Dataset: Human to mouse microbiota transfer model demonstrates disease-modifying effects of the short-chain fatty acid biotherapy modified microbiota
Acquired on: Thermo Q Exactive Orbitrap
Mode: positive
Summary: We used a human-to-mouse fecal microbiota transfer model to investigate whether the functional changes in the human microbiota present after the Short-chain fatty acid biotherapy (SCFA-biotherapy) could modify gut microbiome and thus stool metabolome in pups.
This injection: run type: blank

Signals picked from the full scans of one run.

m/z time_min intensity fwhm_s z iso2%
173.1168 13.68 1.1e5 38 - -
158.0815 13.72 1.5e5 71 - -
293.1614 13.72 1.3e5 57 - -
178.0919 13.72 1.2e5 19 - -
313.1762 13.72 1.1e5 16 - -
181.1087 13.72 8.6e4 10 - -
177.0884 13.73 1.9e5 23 - -
168.0772 13.73 1.3e5 42 - -
235.6892 13.73 1.2e5 5 - -
203.0533 13.75 1.2e5 38 - -
171.1208 13.75 9.1e4 23 - -
340.3032 13.76 2.6e5 115 - -
212.0681 13.76 2.2e5 7 - -
340.2043 13.76 1.5e5 34 - -
130.1079 13.76 1.0e5 9 - -
169.0476 13.76 9.1e4 41 - -
118.0977 13.78 4.2e5 61 - -
202.0693 13.78 3.1e5 209 - -
226.1304 13.78 1.7e5 55 - -
278.2120 13.78 1.5e5 93 - -
453.4103 13.78 1.4e5 18 - -
302.5656 13.78 1.0e5 8 - -
485.8279 13.78 8.8e4 7 - -
146.1121 13.79 3.2e5 58 - -
234.1845 13.79 1.3e5 33 - -
148.0395 13.81 1.3e5 16 - -
372.2500 13.81 1.1e5 43 - -
122.5474 13.81 1.1e5 7 - -
612.8365 13.81 9.5e4 17 - -
113.0905 13.83 1.6e5 79 - -
151.0297 13.83 1.1e5 10 - -
148.1084 13.84 1.9e5 54 - -
464.8446 13.84 1.7e5 15 - -
129.1137 13.84 1.6e5 58 - -
212.1124 13.86 2.7e5 67 - -
138.1057 13.86 1.3e5 69 - -
216.1240 13.86 9.8e4 22 - -
398.2293 13.86 9.3e4 12 - -
212.0623 13.87 2.6e5 13 - -
340.1912 13.87 2.0e5 13 - -
462.3505 13.89 1.6e5 40 - -
152.0332 13.89 1.3e5 16 - -
158.1181 13.89 1.2e5 8 - -
352.8765 13.90 1.5e5 70 - -
257.1008 13.90 9.3e4 14 - -
168.1247 13.92 1.3e5 57 - -
227.1393 13.92 1.1e5 27 - -
245.1503 13.92 9.5e4 8 - -
242.2230 13.94 1.1e5 46 - -
142.1173 13.94 1.1e5 112 - -
236.1139 13.94 1.1e5 18 - -
342.1357 13.94 9.6e4 16 - -
374.8580 13.95 3.7e5 64 - -
340.3161 13.95 1.4e5 15 - -
254.1249 13.95 1.1e5 23 - -
608.7964 13.95 1.0e5 12 - -
434.1904 13.95 8.8e4 8 - -
453.2778 13.97 1.4e5 17 - -
255.0984 13.97 1.0e5 27 - -
186.0745 13.98 3.6e5 120 - -
270.1816 13.98 9.7e4 22 - -
131.0950 14.00 1.9e5 65 - -
212.0686 14.00 1.7e5 24 - -
130.1343 14.00 1.1e5 43 - -
302.5658 14.00 8.8e4 5 - -
205.0690 14.01 2.8e5 18 - -
546.7954 14.01 2.4e5 44 - -
212.0562 14.01 1.7e5 13 - -
105.0741 14.01 9.0e4 22 - -
143.0819 14.01 8.7e4 7 - -
414.8507 14.03 1.4e5 49 - -
150.0271 14.03 1.2e5 111 - -
185.1289 14.05 1.1e5 31 - -
398.8728 14.05 1.1e5 33 - -
211.1446 14.05 1.1e5 28 - -
332.8695 14.06 9.5e4 23 - -
398.2296 14.06 8.8e4 17 - -
482.8192 14.08 1.1e5 21 - -
204.0885 14.08 1.1e5 105 - -
253.1555 14.08 9.7e4 28 - -
197.1292 14.08 8.8e4 11 - -
413.7914 14.09 1.2e5 11 - -
552.8126 14.09 9.1e4 11 - -
116.1072 14.09 8.9e4 9 - -
357.2838 14.09 8.7e4 11 - -
452.3579 14.11 1.4e5 127 - -
465.1865 14.11 1.0e5 14 - -
130.1149 14.11 1.0e5 27 - -
508.8467 14.11 1.0e5 12 - -
440.8300 14.13 2.3e5 48 - -
246.0978 14.13 8.8e4 20 - -
340.1916 14.14 2.2e5 20 - -
161.1036 14.14 2.2e5 39 - -
227.1392 14.14 1.4e5 11 - -
235.1183 14.14 1.3e5 31 - -
277.7316 14.14 1.2e5 26 - -
130.0808 14.14 1.0e5 15 - -
816.7798 14.14 1.0e5 22 - -
499.3294 14.16 9.2e4 12 - -
679.4514 14.16 8.7e4 11 - -
242.1868 14.17 1.1e5 51 - -
485.8262 14.17 1.0e5 11 - -
348.2577 14.17 9.9e4 22 - -
210.1125 14.17 8.8e4 42 - -
157.1704 14.19 3.9e5 87 - -
480.8216 14.19 1.6e5 59 - -
502.8325 14.19 9.6e4 8 - -
288.1770 14.21 4.5e5 17 - -
212.0567 14.21 2.1e5 8 - -
340.1808 14.21 1.7e5 8 - -
340.3158 14.21 1.1e5 13 - -
292.9090 14.22 3.6e5 60 - -
418.8482 14.22 1.5e5 29 - -
608.7932 14.22 1.1e5 14 - -
256.0820 14.22 9.0e4 32 - -
255.1449 14.24 1.7e5 57 - -
137.0601 14.24 1.6e5 52 - -
379.2377 14.24 9.2e4 39 - -
203.1074 14.25 1.1e5 28 - -
179.1072 14.25 1.1e5 25 - -
236.1140 14.25 9.5e4 21 - -
255.0983 14.25 8.9e4 21 - -
308.8862 14.27 3.7e5 70 - -
453.4099 14.27 1.2e5 21 - -
317.1729 14.27 1.0e5 23 - -
313.1762 14.29 1.2e5 37 - -
648.8170 14.29 1.2e5 30 - -
180.1027 14.29 1.1e5 50 - -
542.8538 14.29 1.0e5 9 - -
348.1710 14.29 9.1e4 7 - -
679.4516 14.29 8.6e4 28 - -
302.5658 14.32 1.3e5 9 - -
564.8339 14.32 1.1e5 62 - -
259.1127 14.32 8.8e4 13 - -
454.3816 14.32 8.6e4 20 - -
215.1758 14.33 1.0e5 32 - -
392.2877 14.35 1.2e5 109 - -
265.2393 14.35 1.0e5 53 - -
358.8799 14.37 2.0e5 55 - -
472.3780 14.37 1.3e5 44 - -
226.1193 14.37 1.2e5 116 - -
252.9165 14.37 1.2e5 73 - -
271.0606 14.37 1.1e5 79 - -
155.1183 14.40 1.6e5 107 - -
197.1293 14.40 1.3e5 47 - -
100.0245 14.40 1.2e5 6 - -
149.1178 14.40 1.2e5 112 - -
174.1130 14.40 1.0e5 63 - -
342.1362 14.40 9.6e4 24 - -
138.0553 14.40 8.8e4 7 - -
248.1136 14.40 8.8e4 21 - -
266.1240 14.41 3.4e5 131 - -
129.0550 14.41 1.2e5 50 - -
416.2391 14.41 9.7e4 12 - -
173.0813 14.41 9.5e4 11 - -
176.0566 14.43 1.4e5 16 - -
356.8569 14.45 1.2e5 21 - -
260.0129 14.45 1.0e5 22 - -
220.0208 14.46 1.4e5 22 - -
102.0340 14.46 1.4e5 28 - -
413.7914 14.46 1.1e5 19 - -
286.1273 14.48 2.5e5 163 - -
275.0046 14.48 1.1e5 13 - -
360.1822 14.48 8.8e4 13 - -
147.0584 14.50 1.3e5 13 - -
236.1138 14.50 1.0e5 12 - -
144.9767 14.50 8.9e4 9 - -
113.0712 14.51 1.1e5 85 - -
434.8139 14.51 1.0e5 49 - -
679.5726 14.51 8.7e4 40 - -
212.0681 14.53 1.9e5 9 - -
169.0403 14.53 1.8e5 20 - -
183.0657 14.53 1.7e5 37 - -
340.2041 14.53 1.3e5 10 - -
340.2263 14.54 2.3e5 21 - -
120.0658 14.54 1.4e5 86 - -
158.0817 14.54 1.2e5 135 - -
111.0556 14.54 1.1e5 52 - -
206.1030 14.54 1.0e5 19 - -
165.1016 14.54 9.0e4 18 - -
212.0789 14.56 2.0e5 17 - -
209.0861 14.56 1.1e5 12 - -
340.4251 14.56 8.9e4 12 - -
212.1762 14.58 1.9e5 33 - -
212.0560 14.58 1.6e5 8 - -
124.0729 14.58 1.3e5 17 - -
238.1442 14.58 1.3e5 37 - -
302.8695 14.58 1.1e5 5 - -
242.1869 14.58 1.1e5 7 - -
124.0794 14.58 8.7e4 7 - -
166.0648 14.58 8.6e4 12 - -
358.9186 14.58 8.6e4 8 - -
103.1232 14.59 2.4e5 117 - -
147.0849 14.59 1.3e5 110 - -
453.2420 14.59 1.2e5 9 - -
167.0927 14.59 1.1e5 21 - -
146.1596 14.59 9.5e4 95 - -
238.1084 14.59 8.8e4 20 - -
293.1811 14.61 1.8e5 47 - -
347.0321 14.61 1.1e5 11 - -
234.0970 14.61 1.0e5 19 - -
284.1977 14.61 9.6e4 14 - -
304.0717 14.61 9.6e4 17 - -
211.1813 14.61 9.0e4 12 - -
228.1233 14.62 1.1e5 92 - -
157.0977 14.62 8.8e4 33 - -
164.0851 14.64 4.2e5 18 - -
187.0707 14.64 2.1e5 17 - -
157.1534 14.64 1.1e5 25 - -
135.0801 14.66 1.8e5 16 - -
238.1552 14.66 1.2e5 15 - -
129.1025 14.66 1.2e5 59 - -
128.9496 14.66 1.0e5 20 - -
114.0665 14.66 9.2e4 9 - -
244.2023 14.67 3.1e5 85 - -
325.0503 14.67 1.9e5 16 - -
212.1231 14.67 1.7e5 15 - -
340.3156 14.67 1.3e5 20 - -
314.2084 14.67 1.1e5 28 - -
285.7432 14.67 1.0e5 32 - -
246.0980 14.67 9.2e4 11 - -
229.1555 14.67 8.9e4 35 - -
90.0551 14.69 2.9e5 67 - -
305.0639 14.70 1.3e5 11 - -
203.0447 14.70 1.0e5 15 - -
236.8975 14.70 8.7e4 8 - -
212.0571 14.72 1.5e5 9 - -
86.0602 14.72 1.1e5 40 - -
211.1446 14.72 1.0e5 96 - -
195.0661 14.72 8.9e4 17 - -
302.8691 14.74 9.3e4 23 - -
320.1977 14.75 9.1e4 16 - -
166.0505 14.77 1.8e5 52 - -
178.0191 14.77 1.4e5 10 - -
562.7668 14.77 1.2e5 11 - -
160.1812 14.77 9.6e4 10 - -
360.1818 14.77 9.3e4 12 - -
542.8580 14.77 9.0e4 17 - -
238.1810 14.77 8.6e4 9 - -
355.2236 14.79 1.4e5 51 - -
148.0397 14.79 1.1e5 80 - -
106.0865 14.79 1.1e5 69 - -
166.1080 14.79 1.1e5 40 - -
405.1990 14.79 9.6e4 14 - -
173.0813 14.79 9.4e4 12 - -
105.9539 14.79 9.2e4 18 - -
290.8849 14.80 2.0e5 47 - -
117.0661 14.80 1.2e5 143 - -
252.1085 14.80 1.2e5 23 - -
277.9663 14.80 1.1e5 14 - -
250.1894 14.80 9.0e4 16 - -
212.1395 14.80 9.0e4 19 - -
340.3280 14.82 1.4e5 13 - -
145.0975 14.82 1.1e5 82 - -
288.1080 14.82 9.3e4 12 - -
365.2063 14.82 8.9e4 14 - -
93.0589 14.83 1.5e5 11 - -
93.0652 14.83 1.0e5 13 - -
273.2011 14.83 9.2e4 16 - -
193.1089 14.83 8.7e4 5 - -
265.1767 14.85 2.7e5 186 - -
148.0608 14.85 1.4e5 22 - -
130.1342 14.85 1.0e5 24 - -
248.1136 14.85 9.2e4 10 - -
144.9767 14.85 9.0e4 15 - -
222.1971 14.87 3.8e5 83 - -
198.0389 14.87 1.9e5 13 - -
453.4101 14.87 1.3e5 11 - -
313.1763 14.87 1.2e5 46 - -
191.0932 14.87 8.8e4 51 - -
176.0567 14.88 1.0e5 15 - -
356.8569 14.88 1.0e5 35 - -
153.0715 14.90 2.0e5 11 - -
153.0780 14.91 1.2e5 22 - -
456.8046 14.91 1.1e5 39 - -
212.0575 14.93 2.1e5 7 - -
212.1232 14.93 1.7e5 5 - -
340.1820 14.93 1.6e5 13 - -
277.7314 14.93 1.2e5 100 - -
305.0637 14.93 1.1e5 8 - -
348.2579 14.93 9.3e4 9 - -
396.8723 14.93 9.2e4 52 - -
372.8298 14.93 8.8e4 6 - -
89.0548 14.95 4.6e5 8 - -
453.2783 14.95 1.3e5 10 - -
234.0967 14.95 1.0e5 15 - -
238.1442 14.95 9.6e4 41 - -
188.1288 14.96 2.2e5 68 - -
212.1125 14.96 2.0e5 11 - -
140.0216 14.96 1.3e5 123 - -
398.2290 14.96 9.0e4 6 - -
212.1289 14.98 2.1e5 22 - -
128.9490 14.98 1.0e5 21 - -
118.0501 14.98 8.9e4 58 - -
284.8669 14.99 3.8e5 47 - -
221.1178 14.99 1.2e5 68 - -
97.9947 14.99 9.3e4 14 - -
146.0927 15.01 2.4e5 21 - -
154.0638 15.01 1.5e5 16 - -
312.8928 15.01 1.5e5 33 - -
235.1183 15.01 1.2e5 81 - -
136.0759 15.01 1.2e5 40 - -
152.0870 15.01 1.0e5 13 - -
168.1136 15.01 9.8e4 44 - -
238.1808 15.01 9.2e4 14 - -
411.1889 15.01 9.2e4 9 - -
104.1071 15.01 9.2e4 29 - -
176.0697 15.03 4.3e5 15 - -
340.2264 15.03 2.8e5 90 - -
154.1113 15.03 2.7e5 6 - -
300.7067 15.03 1.4e5 11 - -
151.0775 15.03 1.3e5 15 - -
153.1033 15.03 1.2e5 11 - -
136.0817 15.03 1.1e5 12 - -
166.0649 15.03 9.2e4 24 - -
147.0766 15.03 8.7e4 10 - -
171.1208 15.03 8.6e4 10 - -
114.1028 15.04 3.0e5 62 - -
135.0669 15.04 2.9e5 13 - -
107.0786 15.04 2.2e5 15 - -
195.1611 15.04 2.1e5 102 - -
334.8735 15.04 1.4e5 44 - -
149.0709 15.04 1.3e5 14 - -
172.0974 15.04 1.3e5 65 - -
256.0821 15.04 1.2e5 70 - -
220.1339 15.04 9.5e4 14 - -
206.1032 15.04 9.0e4 12 - -
336.2288 15.06 1.6e5 37 - -
306.8587 15.06 1.5e5 38 - -
343.1544 15.06 1.0e5 75 - -
372.8298 15.06 1.0e5 25 - -
216.1711 15.06 9.3e4 19 - -
250.8923 15.07 4.5e5 46 - -
225.0603 15.07 2.2e5 21 - -
177.0907 15.07 2.1e5 15 - -
390.8309 15.07 1.8e5 31 - -
134.0815 15.07 1.3e5 154 - -
210.1366 15.07 1.1e5 18 - -
307.2134 15.07 1.1e5 28 - -
203.1073 15.07 9.8e4 53 - -
134.0572 15.09 2.6e5 13 - -
138.0681 15.09 1.1e5 15 - -
255.1138 15.09 9.9e4 8 - -
200.1228 15.09 9.1e4 13 - -
679.4517 15.09 9.1e4 15 - -
324.8588 15.11 2.1e5 37 - -
310.0757 15.11 2.1e5 49 - -
406.8050 15.11 1.5e5 33 - -
255.2184 15.11 1.4e5 104 - -
125.0716 15.11 1.0e5 57 - -
185.1289 15.11 8.8e4 9 - -
242.9110 15.12 1.5e5 35 - -
314.2083 15.12 1.3e5 13 - -
472.7774 15.12 1.2e5 28 - -
140.0346 15.12 1.1e5 76 - -
227.1991 15.12 1.0e5 7 - -
454.3815 15.12 9.6e4 40 - -
240.1443 15.12 9.5e4 78 - -
413.7916 15.14 1.4e5 31 - -
189.1720 15.14 1.2e5 274 - -
137.0712 15.14 1.1e5 13 - -
412.8488 15.14 1.1e5 17 - -
210.1129 15.15 1.1e5 11 - -
111.0555 15.15 1.0e5 27 - -
324.2287 15.15 9.5e4 15 - -
212.1124 15.17 1.7e5 14 - -
558.8311 15.17 1.1e5 22 - -
215.1756 15.17 9.4e4 11 - -
252.1086 15.17 8.8e4 28 - -
157.1089 15.19 3.2e5 59 - -
178.1233 15.19 1.5e5 12 - -
146.9259 15.20 2.5e5 60 - -
350.8476 15.20 1.4e5 28 - -
284.1976 15.20 9.2e4 27 - -
230.1867 15.23 3.9e5 302 - -
183.0197 15.23 1.6e5 36 - -
220.9756 15.23 1.0e5 18 - -
180.1028 15.23 1.0e5 32 - -
209.0693 15.25 1.7e5 67 - -
345.1453 15.25 1.6e5 93 - -
270.0833 15.25 1.2e5 45 - -
340.3158 15.27 1.3e5 12 - -
111.0443 15.27 1.1e5 196 - -
348.1707 15.27 1.0e5 45 - -
129.1025 15.27 8.8e4 15 - -
267.1133 15.28 4.2e5 109 - -
198.9938 15.28 1.6e5 16 - -
255.1133 15.28 1.1e5 9 - -
174.1131 15.28 1.0e5 44 - -
121.0449 15.30 1.9e5 20 - -
340.2038 15.30 1.6e5 24 - -
238.1087 15.30 1.5e5 70 - -
92.0466 15.30 1.3e5 14 - -
220.1339 15.30 1.3e5 14 - -
360.1821 15.30 1.1e5 12 - -
156.1135 15.30 8.9e4 8 - -
212.0679 15.31 1.5e5 23 - -
328.8664 15.31 1.4e5 45 - -
142.1230 15.31 9.2e4 26 - -
227.1395 15.31 8.7e4 14 - -
